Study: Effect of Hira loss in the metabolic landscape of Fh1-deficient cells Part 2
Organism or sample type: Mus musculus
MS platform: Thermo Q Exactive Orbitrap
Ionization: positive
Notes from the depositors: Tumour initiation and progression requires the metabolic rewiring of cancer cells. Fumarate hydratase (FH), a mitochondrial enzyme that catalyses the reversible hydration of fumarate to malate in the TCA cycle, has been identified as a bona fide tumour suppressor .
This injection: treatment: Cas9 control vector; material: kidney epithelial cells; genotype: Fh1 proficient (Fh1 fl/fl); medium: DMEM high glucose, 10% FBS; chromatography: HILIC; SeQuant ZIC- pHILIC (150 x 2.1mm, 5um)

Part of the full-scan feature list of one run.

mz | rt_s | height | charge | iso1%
376.051 | 576 | 1.1e6 | - | -
258.169 | 576 | 3.4e5 | - | -
86.095 | 576 | 1.8e5 | - | -
127.021 | 578 | 9.8e5 | - | -
258.147 | 578 | 9.8e5 | - | -
127.019 | 578 | 5.8e5 | - | -
101.060 | 578 | 4.3e5 | - | -
590.112 | 578 | 4.2e5 | - | -
98.984 | 579 | 9.5e5 | - | -
446.159 | 579 | 8.7e5 | - | -
465.099 | 580 | 1.2e6 | - | -
115.050 | 580 | 5.3e5 | - | -
258.136 | 581 | 8.6e5 | - | -
87.079 | 581 | 6.5e5 | - | -
330.008 | 583 | 9.7e5 | - | -
633.153 | 583 | 8.5e5 | - | -
72.055 | 583 | 3.1e5 | - | -
72.055 | 584 | 3.1e5 | - | -
131.082 | 585 | 9.9e5 | - | -
325.154 | 585 | 9.1e5 | - | -
132.055 | 586 | 1.2e6 | - | -
125.000 | 588 | 9.4e5 | - | -
520.332 | 588 | 6.2e5 | - | -
258.450 | 588 | 3.4e5 | - | -
91.988 | 588 | 2.3e5 | - | -
262.102 | 589 | 1.4e6 | - | -
520.248 | 589 | 8.6e5 | - | -
258.140 | 590 | 8.0e5 | - | -
258.056 | 590 | 6.6e5 | - | -
526.197 | 590 | 3.0e5 | - | -
362.083 | 591 | 1.3e6 | - | -
189.087 | 591 | 1.2e6 | - | -
132.037 | 591 | 9.3e5 | - | -
772.314 | 591 | 6.2e5 | - | -
116.071 | 591 | 6.0e5 | - | -
86.095 | 591 | 4.4e5 | - | -
600.266 | 591 | 4.3e5 | - | -
428.215 | 591 | 2.5e5 | - | -
386.168 | 593 | 8.7e5 | - | -
98.984 | 593 | 8.4e5 | - | -
283.110 | 593 | 4.9e5 | - | -
476.306 | 593 | 4.9e5 | - | -
258.156 | 594 | 9.5e5 | - | -
258.149 | 594 | 4.6e5 | - | -
124.087 | 595 | 5.2e5 | - | -
219.174 | 595 | 4.9e5 | - | -
193.143 | 595 | 4.6e5 | - | -
149.023 | 595 | 3.4e5 | - | -
224.186 | 595 | 3.0e5 | - | -
108.056 | 596 | 6.8e5 | - | -
233.113 | 596 | 6.3e5 | - | -
336.087 | 596 | 6.0e5 | - | -
491.180 | 598 | 1.0e6 | - | -
296.065 | 598 | 5.0e5 | - | -
569.219 | 598 | 4.8e5 | - | -
547.236 | 598 | 3.4e5 | - | -
212.079 | 598 | 2.9e5 | - | -
431.198 | 598 | 2.2e5 | - | -
229.118 | 598 | 2.0e5 | - | -
149.117 | 598 | 1.9e5 | - | -
111.055 | 599 | 1.4e6 | - | -
340.153 | 599 | 7.7e5 | - | -
212.084 | 599 | 7.3e5 | - | -
95.060 | 599 | 5.6e5 | - | -
111.075 | 599 | 4.5e5 | - | -
156.069 | 599 | 3.7e5 | - | -
158.081 | 599 | 3.7e5 | - | -
161.092 | 599 | 2.2e5 | - | -
501.222 | 600 | 7.3e5 | 1 | 26
215.102 | 600 | 2.6e5 | - | -
227.102 | 600 | 2.4e5 | - | -
375.198 | 600 | 2.3e5 | - | -
258.060 | 600 | 2.1e5 | - | -
156.129 | 600 | 1.2e5 | - | -
312.116 | 601 | 1.4e6 | - | -
92.016 | 601 | 6.2e5 | - | -
140.011 | 601 | 3.4e5 | - | -
523.204 | 601 | 3.3e5 | - | -
391.284 | 601 | 2.6e5 | - | -
404.186 | 601 | 2.3e5 | - | -
191.111 | 601 | 2.1e5 | - | -
158.154 | 601 | 2.0e5 | - | -
235.154 | 601 | 1.9e5 | - | -
138.066 | 601 | 1.6e5 | - | -
111.066 | 603 | 2.2e5 | - | -
564.358 | 603 | 1.8e5 | - | -
99.055 | 603 | 1.6e5 | - | -
254.994 | 603 | 1.5e5 | - | -
403.232 | 604 | 1.0e6 | 1 | 25
157.074 | 604 | 7.2e5 | - | -
383.217 | 604 | 3.1e5 | - | -
313.175 | 604 | 3.0e5 | - | -
288.253 | 604 | 2.7e5 | - | -
349.154 | 604 | 2.2e5 | - | -
212.012 | 604 | 2.2e5 | - | -
346.031 | 604 | 2.1e5 | - | -
160.097 | 604 | 2.0e5 | - | -
468.111 | 604 | 1.7e5 | - | -
200.172 | 604 | 1.6e5 | - | -
208.162 | 604 | 1.5e5 | - | -
148.004 | 604 | 1.5e5 | - | -
130.159 | 604 | 1.4e5 | - | -
256.165 | 604 | 1.3e5 | - | -
321.114 | 605 | 8.8e5 | 1 | 7
88.076 | 605 | 5.9e5 | - | -
241.154 | 605 | 5.4e5 | - | -
217.129 | 605 | 5.2e5 | - | -
215.094 | 605 | 3.7e5 | - | -
231.097 | 605 | 3.6e5 | - | -
136.022 | 605 | 3.0e5 | - | -
279.159 | 605 | 2.9e5 | - | -
298.096 | 605 | 2.8e5 | - | -
347.170 | 605 | 2.4e5 | - | -
212.180 | 605 | 2.3e5 | - | -
153.991 | 605 | 2.1e5 | - | -
492.183 | 605 | 1.8e5 | - | -
253.180 | 605 | 1.3e5 | - | -
128.071 | 605 | 1.3e5 | - | -
116.107 | 605 | 1.2e5 | - | -
146.081 | 605 | 1.2e5 | - | -
121.069 | 605 | 1.2e5 | - | -
212.087 | 606 | 8.0e5 | - | -
309.129 | 606 | 6.3e5 | - | -
252.997 | 606 | 5.6e5 | - | -
86.060 | 606 | 5.5e5 | - | -
400.244 | 606 | 5.1e5 | 1 | 32
116.071 | 606 | 4.0e5 | - | -
149.023 | 606 | 3.7e5 | - | -
212.109 | 606 | 3.6e5 | - | -
216.086 | 606 | 3.4e5 | - | -
136.062 | 606 | 3.3e5 | - | -
424.186 | 606 | 2.4e5 | - | -
702.266 | 606 | 2.3e5 | - | -
175.071 | 606 | 2.3e5 | - | -
365.079 | 606 | 2.3e5 | - | -
228.123 | 606 | 2.2e5 | - | -
257.090 | 606 | 2.1e5 | - | -
389.146 | 606 | 1.8e5 | - | -
468.172 | 606 | 1.6e5 | - | -
221.138 | 606 | 1.6e5 | - | -
142.086 | 606 | 1.5e5 | - | -
130.086 | 606 | 1.5e5 | - | -
311.146 | 606 | 1.2e5 | - | -
89.071 | 606 | 1.2e5 | - | -
237.169 | 606 | 1.2e5 | - | -
275.258 | 606 | 1.2e5 | - | -
178.059 | 608 | 1.2e6 | 1 | 5
315.158 | 608 | 1.1e6 | 1 | 20
212.085 | 608 | 9.3e5 | - | -
212.105 | 608 | 7.1e5 | - | -
276.195 | 608 | 4.8e5 | - | -
332.999 | 608 | 3.3e5 | - | -
217.107 | 608 | 3.1e5 | - | -
257.149 | 608 | 3.0e5 | - | -
212.128 | 608 | 2.7e5 | - | -
212.065 | 608 | 2.4e5 | - | -
212.009 | 608 | 2.3e5 | - | -
344.034 | 608 | 2.2e5 | - | -
157.097 | 608 | 2.0e5 | - | -
183.078 | 608 | 2.0e5 | - | -
335.095 | 608 | 1.9e5 | - | -
332.185 | 608 | 1.9e5 | - | -
163.053 | 608 | 1.8e5 | - | -
151.096 | 608 | 1.8e5 | - | -
394.189 | 608 | 1.8e5 | - | -
408.209 | 608 | 1.4e5 | - | -
308.091 | 608 | 1.4e5 | - | -
506.295 | 608 | 1.4e5 | - | -
330.139 | 608 | 1.3e5 | - | -
106.086 | 608 | 1.3e5 | - | -
275.103 | 608 | 1.3e5 | - | -
200.040 | 608 | 1.2e5 | - | -
212.134 | 608 | 1.2e5 | - | -
139.050 | 608 | 1.2e5 | - | -
141.113 | 609 | 5.2e5 | - | -
656.252 | 609 | 4.5e5 | - | -
401.195 | 609 | 2.3e5 | - | -
123.055 | 609 | 2.1e5 | - | -
212.063 | 609 | 1.7e5 | - | -
245.149 | 609 | 1.6e5 | - | -
127.087 | 609 | 1.5e5 | - | -
224.128 | 609 | 1.3e5 | - | -
427.159 | 609 | 1.2e5 | - | -
84.044 | 610 | 1.2e6 | - | -
250.051 | 610 | 8.7e5 | - | -
88.076 | 610 | 5.3e5 | - | -
325.127 | 610 | 5.3e5 | - | -
196.080 | 610 | 2.7e5 | - | -
365.206 | 610 | 1.8e5 | - | -
425.178 | 610 | 1.7e5 | - | -
361.222 | 610 | 1.6e5 | - | -
100.112 | 610 | 1.5e5 | - | -
193.134 | 610 | 1.3e5 | - | -
546.182 | 610 | 1.2e5 | - | -
445.165 | 611 | 1.4e6 | 1 | 22
382.200 | 611 | 3.0e5 | - | -
332.005 | 611 | 3.0e5 | - | -
112.087 | 611 | 2.8e5 | - | -
403.128 | 611 | 2.8e5 | - | -
174.992 | 611 | 2.7e5 | - | -
339.108 | 611 | 2.6e5 | - | -
139.015 | 611 | 2.1e5 | - | -
73.065 | 611 | 1.6e5 | - | -
288.225 | 611 | 1.6e5 | - | -
215.023 | 611 | 1.6e5 | - | -
212.075 | 611 | 1.5e5 | - | -
125.107 | 611 | 1.5e5 | - | -
381.145 | 613 | 1.3e6 | - | -
212.104 | 613 | 5.8e5 | - | -
130.008 | 613 | 4.1e5 | - | -
270.148 | 613 | 3.9e5 | - | -
189.123 | 613 | 3.4e5 | - | -
461.138 | 613 | 2.5e5 | - | -
82.053 | 613 | 2.2e5 | - | -
216.066 | 613 | 1.9e5 | - | -
146.093 | 614 | 6.5e5 | - | -
380.146 | 614 | 5.5e5 | - | -
192.040 | 614 | 4.4e5 | - | -
205.144 | 614 | 2.9e5 | - | -
364.702 | 615 | 4.8e5 | - | -
344.228 | 615 | 3.5e5 | - | -
337.109 | 615 | 2.9e5 | - | -
147.091 | 616 | 1.3e6 | - | -
130.091 | 616 | 1.1e6 | - | -
130.063 | 616 | 1.1e6 | - | -
316.126 | 616 | 1.0e6 | - | -
130.069 | 616 | 6.5e5 | - | -
405.209 | 616 | 5.1e5 | - | -
810.131 | 618 | 8.3e5 | - | -
107.060 | 618 | 2.2e5 | - | -
186.124 | 618 | 1.9e5 | - | -
85.028 | 619 | 1.6e5 | - | -
103.131 | 619 | 1.3e5 | - | -
172.073 | 620 | 2.1e5 | - | -
125.071 | 620 | 2.0e5 | - | -
80.049 | 621 | 4.4e5 | - | -
112.039 | 621 | 4.4e5 | - | -
135.101 | 621 | 3.6e5 | - | -
75.031 | 621 | 2.1e5 | - | -
151.048 | 623 | 1.2e6 | - | -
147.099 | 623 | 9.4e5 | - | -
309.129 | 623 | 7.5e5 | - | -
130.068 | 623 | 7.0e5 | - | -
91.988 | 623 | 1.6e5 | - | -
79.021 | 624 | 1.3e6 | - | -
340.153 | 624 | 6.1e5 | - | -
331.111 | 624 | 1.2e5 | - | -
81.045 | 625 | 3.1e5 | - | -
152.032 | 626 | 8.0e5 | - | -
174.992 | 626 | 3.4e5 | - | -
343.164 | 626 | 3.0e5 | - | -
250.047 | 628 | 4.1e5 | - | -
461.183 | 628 | 2.9e5 | - | -
377.203 | 628 | 2.4e5 | - | -
477.161 | 628 | 2.3e5 | - | -
116.034 | 628 | 1.3e5 | - | -
190.119 | 629 | 7.0e5 | - | -
185.032 | 629 | 5.7e5 | - | -
286.151 | 629 | 2.3e5 | - | -
365.206 | 629 | 2.0e5 | - | -
128.071 | 630 | 5.0e5 | - | -
205.144 | 630 | 3.2e5 | - | -
246.181 | 630 | 3.2e5 | - | -
117.066 | 630 | 3.0e5 | - | -
72.044 | 630 | 2.9e5 | - | -
492.280 | 630 | 2.4e5 | - | -
212.008 | 630 | 2.1e5 | - | -
431.198 | 630 | 1.9e5 | - | -
301.142 | 631 | 1.3e6 | 1 | 19
380.146 | 631 | 7.4e5 | - | -
91.058 | 631 | 7.1e5 | 1 | 14
337.109 | 631 | 3.7e5 | - | -
280.092 | 631 | 2.8e5 | - | -
418.052 | 631 | 2.6e5 | - | -
506.295 | 631 | 2.0e5 | - | -
82.053 | 631 | 1.9e5 | - | -
131.081 | 631 | 1.6e5 | - | -
191.040 | 633 | 8.7e5 | - | -
315.127 | 633 | 7.3e5 | - | -
160.097 | 633 | 2.1e5 | - | -
127.087 | 633 | 2.0e5 | - | -
200.172 | 633 | 1.8e5 | - | -
472.265 | 633 | 1.6e5 | - | -
339.621 | 633 | 1.6e5 | - | -
253.180 | 633 | 1.5e5 | - | -
402.128 | 634 | 4.6e5 | 1 | 25
217.107 | 634 | 2.8e5 | - | -
416.055 | 634 | 2.4e5 | - | -
461.138 | 634 | 2.0e5 | - | -
328.186 | 634 | 1.8e5 | - | -
164.067 | 634 | 1.6e5 | - | -
359.091 | 634 | 1.4e5 | - | -
430.071 | 634 | 1.4e5 | - | -
117.091 | 634 | 1.3e5 | - | -
193.134 | 634 | 1.2e5 | - | -
372.232 | 634 | 1.1e5 | - | -
656.252 | 635 | 4.1e5 | 1 | 34
206.048 | 635 | 4.1e5 | - | -
168.044 | 635 | 2.6e5 | - | -
208.162 | 635 | 1.7e5 | - | -
123.040 | 635 | 1.6e5 | - | -
224.128 | 635 | 1.5e5 | - | -
297.148 | 635 | 1.5e5 | - | -
157.170 | 636 | 4.7e5 | - | -
178.059 | 636 | 4.4e5 | - | -
241.154 | 636 | 4.4e5 | - | -
90.091 | 636 | 4.2e5 | - | -
576.193 | 636 | 2.9e5 | - | -
313.175 | 636 | 2.5e5 | - | -
230.186 | 636 | 2.3e5 | - | -
203.223 | 636 | 2.0e5 | - | -
304.161 | 636 | 2.0e5 | - | -
342.202 | 636 | 1.2e5 | - | -
251.069 | 638 | 8.8e5 | 1 | 7
235.634 | 638 | 5.6e5 | - | -
129.139 | 638 | 4.0e5 | - | -
151.096 | 638 | 2.4e5 | - | -
142.086 | 638 | 2.0e5 | - | -
112.087 | 638 | 1.9e5 | - | -
346.031 | 638 | 1.9e5 | - | -
216.066 | 638 | 1.9e5 | - | -
245.149 | 638 | 1.8e5 | - | -
213.122 | 638 | 1.6e5 | - | -
84.044 | 639 | 1.3e6 | - | -
88.076 | 639 | 6.3e5 | - | -
149.023 | 639 | 3.7e5 | - | -
132.102 | 639 | 2.6e5 | - | -
365.105 | 639 | 2.3e5 | - | -
166.086 | 639 | 1.9e5 | - | -
564.358 | 639 | 1.7e5 | - | -
222.170 | 639 | 1.6e5 | - | -
329.174 | 640 | 1.2e6 | 1 | 18
250.051 | 640 | 9.9e5 | - | -
101.060 | 640 | 8.4e5 | - | -
100.076 | 640 | 5.6e5 | - | -
688.113 | 640 | 4.2e5 | - | -
158.081 | 640 | 2.4e5 | - | -
88.112 | 640 | 2.4e5 | - | -
212.057 | 640 | 2.2e5 | - | -
387.198 | 640 | 1.6e5 | - | -
311.123 | 640 | 1.6e5 | - | -
108.055 | 640 | 1.5e5 | - | -
288.149 | 640 | 1.5e5 | - | -
86.096 | 640 | 1.4e5 | - | -
172.133 | 640 | 1.3e5 | - | -
877.218 | 640 | 1.2e5 | - | -
469.198 | 640 | 1.2e5 | - | -
130.159 | 640 | 1.2e5 | - | -
158.096 | 640 | 1.2e5 | - | -
172.116 | 641 | 7.4e5 | - | -
288.074 | 641 | 1.8e5 | - | -
99.055 | 641 | 1.7e5 | - | -
100.112 | 641 | 1.6e5 | - | -
470.261 | 641 | 1.6e5 | - | -
263.106 | 641 | 1.5e5 | - | -
357.253 | 641 | 1.5e5 | - | -
194.117 | 643 | 8.9e5 | 1 | 21
157.074 | 643 | 3.1e5 | - | -
333.569 | 643 | 2.4e5 | - | -
111.066 | 643 | 2.3e5 | - | -
370.052 | 643 | 1.8e5 | - | -
186.124 | 643 | 1.7e5 | - | -
215.023 | 643 | 1.7e5 | - | -
329.158 | 643 | 1.5e5 | - | -
275.258 | 643 | 1.3e5 | - | -
256.165 | 643 | 1.3e5 | - | -
266.123 | 643 | 1.2e5 | - | -
152.049 | 643 | 1.2e5 | - | -
88.076 | 644 | 6.1e5 | - | -
212.072 | 644 | 3.2e5 | - | -
147.168 | 644 | 3.1e5 | - | -
276.155 | 644 | 2.7e5 | - | -
297.119 | 644 | 2.3e5 | - | -
329.091 | 644 | 1.8e5 | - | -
107.070 | 644 | 1.4e5 | - | -
138.066 | 644 | 1.4e5 | - | -
283.122 | 644 | 1.3e5 | - | -
120.065 | 645 | 8.7e5 | - | -
382.200 | 645 | 4.9e5 | - | -
686.097 | 645 | 4.7e5 | - | -
541.161 | 645 | 4.4e5 | 1 | 16
323.145 | 645 | 2.5e5 | - | -
399.144 | 645 | 2.1e5 | - | -
317.137 | 645 | 2.0e5 | - | -
405.172 | 645 | 1.8e5 | - | -
149.117 | 645 | 1.7e5 | - | -
112.112 | 645 | 1.5e5 | - | -
104.107 | 645 | 1.4e5 | - | -
213.094 | 646 | 1.2e6 | - | -
270.148 | 646 | 8.3e5 | - | -
350.120 | 646 | 2.9e5 | - | -
198.089 | 646 | 2.8e5 | - | -
875.202 | 646 | 2.2e5 | - | -
244.165 | 646 | 2.2e5 | - | -
394.189 | 646 | 1.8e5 | - | -
100.039 | 646 | 1.4e5 | - | -
172.097 | 646 | 1.4e5 | - | -
361.221 | 646 | 1.3e5 | - | -
389.177 | 648 | 7.7e5 | 1 | 19
430.185 | 648 | 4.7e5 | - | -
